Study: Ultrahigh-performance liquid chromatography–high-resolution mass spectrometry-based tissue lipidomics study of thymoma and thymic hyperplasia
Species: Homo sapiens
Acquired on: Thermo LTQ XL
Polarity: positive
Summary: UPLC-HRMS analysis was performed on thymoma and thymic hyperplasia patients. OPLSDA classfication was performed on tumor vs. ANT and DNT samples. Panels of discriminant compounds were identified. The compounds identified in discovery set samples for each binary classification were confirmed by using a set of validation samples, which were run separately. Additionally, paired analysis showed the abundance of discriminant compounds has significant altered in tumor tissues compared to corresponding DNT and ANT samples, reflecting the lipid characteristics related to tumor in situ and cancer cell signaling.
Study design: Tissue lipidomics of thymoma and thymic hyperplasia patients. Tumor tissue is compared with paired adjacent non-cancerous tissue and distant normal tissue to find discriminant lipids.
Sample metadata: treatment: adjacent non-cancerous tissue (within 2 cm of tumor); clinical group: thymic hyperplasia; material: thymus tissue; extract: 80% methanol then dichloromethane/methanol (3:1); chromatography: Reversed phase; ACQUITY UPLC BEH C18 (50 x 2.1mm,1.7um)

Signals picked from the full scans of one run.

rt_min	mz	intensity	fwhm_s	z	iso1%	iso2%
1.19	963.638	2.1e4	6	-	-	-
1.19	862.787	1.9e4	7	2	159	-
1.19	338.332	1.8e4	13	-	-	-
1.19	734.562	1.8e4	6	-	-	-
1.19	1005.685	1.8e4	6	1	76	-
1.19	675.551	1.6e4	6	2	102	-
1.19	504.232	1.4e4	7	-	-	-
1.19	618.406	1.3e4	10	-	-	-
1.19	448.379	1.3e4	8	-	-	-
1.19	891.825	1.2e4	6	2	100	-
1.19	605.516	1.2e4	7	-	-	-
1.19	946.771	1.2e4	8	-	-	-
1.19	550.385	1.2e4	9	-	-	-
1.19	945.774	1.2e4	8	-	-	-
1.19	384.361	1.1e4	18	-	-	-
1.19	315.514	1.1e4	5	-	-	-
1.19	245.218	1.1e4	9	-	-	-
1.19	142.026	1.0e4	8	-	-	-
1.19	565.109	1.0e4	7	-	-	-
1.19	198.391	1.0e4	12	-	-	-
1.19	633.558	9.4e3	8	-	-	-
1.19	875.603	9.0e3	5	-	-	-
1.20	856.809	9.7e4	7	2	59	-
1.20	918.746	9.4e4	7	1	48	27
1.20	631.525	8.3e4	10	1	55	18
1.20	913.753	6.6e4	4	1	68	27
1.20	563.508	6.3e4	5	1	42	-
1.20	563.519	4.4e4	11	-	-	-
1.20	282.299	4.1e4	9	-	-	-
1.20	282.260	3.3e4	10	-	-	-
1.20	563.618	3.1e4	6	1	36	-
1.20	774.194	3.1e4	4	2	52	-
1.20	715.650	2.9e4	7	-	-	-
1.20	282.302	2.9e4	10	-	-	-
1.20	454.379	2.5e4	12	2	48	-
1.20	857.327	2.4e4	7	-	-	-
1.20	1198.025	2.3e4	6	1	88	-
1.20	429.449	2.2e4	10	-	-	-
1.20	665.617	2.0e4	9	-	-	-
1.20	575.001	2.0e4	5	-	-	-
1.20	996.760	1.9e4	8	1	63	-
1.20	715.490	1.9e4	6	1	36	-
1.20	966.257	1.7e4	10	-	-	-
1.20	564.617	1.7e4	7	-	-	-
1.20	664.493	1.6e4	4	-	-	-
1.20	130.050	1.3e4	12	-	-	-
1.20	328.340	1.2e4	6	-	-	-
1.20	945.762	1.2e4	5	-	-	-
1.20	1047.736	1.2e4	9	-	-	-
1.20	265.248	1.0e4	11	-	-	-
1.22	228.196	7.6e4	12	-	-	-
1.22	244.191	5.4e4	7	-	-	-
1.22	688.368	5.4e4	7	1	57	-
1.22	198.309	5.3e4	10	-	-	-
1.22	625.535	4.0e4	8	1	36	-
1.22	563.488	3.4e4	7	-	-	-
1.22	707.622	3.4e4	8	1	62	-
1.22	682.518	3.4e4	5	1	49	-
1.22	902.767	3.0e4	7	-	-	-
1.22	563.613	2.7e4	9	1	42	-
1.22	583.002	2.5e4	6	-	-	-
1.22	1147.986	2.0e4	4	-	-	-
1.22	1147.035	2.0e4	5	-	-	-
1.22	147.076	1.9e4	12	-	-	-
1.22	273.494	1.8e4	9	-	-	-
1.22	751.190	1.5e4	6	2	97	-
1.22	408.308	1.5e4	13	-	-	-
1.22	382.331	1.4e4	24	-	-	-
1.22	634.061	1.4e4	5	-	-	-
1.22	633.504	1.3e4	7	-	-	-
1.22	563.653	1.3e4	7	-	-	-
1.22	282.347	1.3e4	9	-	-	-
1.22	241.567	1.2e4	10	-	-	-
1.22	336.326	1.1e4	5	-	-	-
1.22	299.316	1.1e4	9	-	-	-
1.22	198.229	1.0e4	13	-	-	-
1.22	282.340	9.9e3	11	-	-	-
1.22	562.935	8.9e3	7	-	-	-
1.23	563.532	9.7e4	5	1	37	-
1.23	723.628	2.5e4	7	-	-	-
1.23	496.389	2.5e4	7	-	-	-
1.23	563.480	2.3e4	10	-	-	-
1.23	282.311	2.2e4	9	-	-	-
1.23	682.545	1.9e4	4	-	-	-
1.23	282.254	1.8e4	9	-	-	-
1.23	566.406	1.8e4	14	-	-	-
1.23	563.469	1.7e4	9	-	-	-
1.23	341.316	1.6e4	8	-	-	-
1.23	582.493	1.5e4	8	-	-	-
1.23	621.618	1.5e4	11	-	-	-
1.23	767.492	1.3e4	8	-	-	-
1.23	283.269	1.3e4	9	-	-	-
1.23	282.321	1.2e4	10	-	-	-
1.23	300.303	9.5e3	8	-	-	-
1.25	282.288	8.8e4	10	-	-	-
1.25	563.578	8.3e4	10	1	39	-
1.25	590.568	3.2e4	10	-	-	-
1.25	282.258	3.1e4	10	-	-	-
1.25	282.313	2.0e4	5	-	-	-
1.25	563.645	1.9e4	7	-	-	-
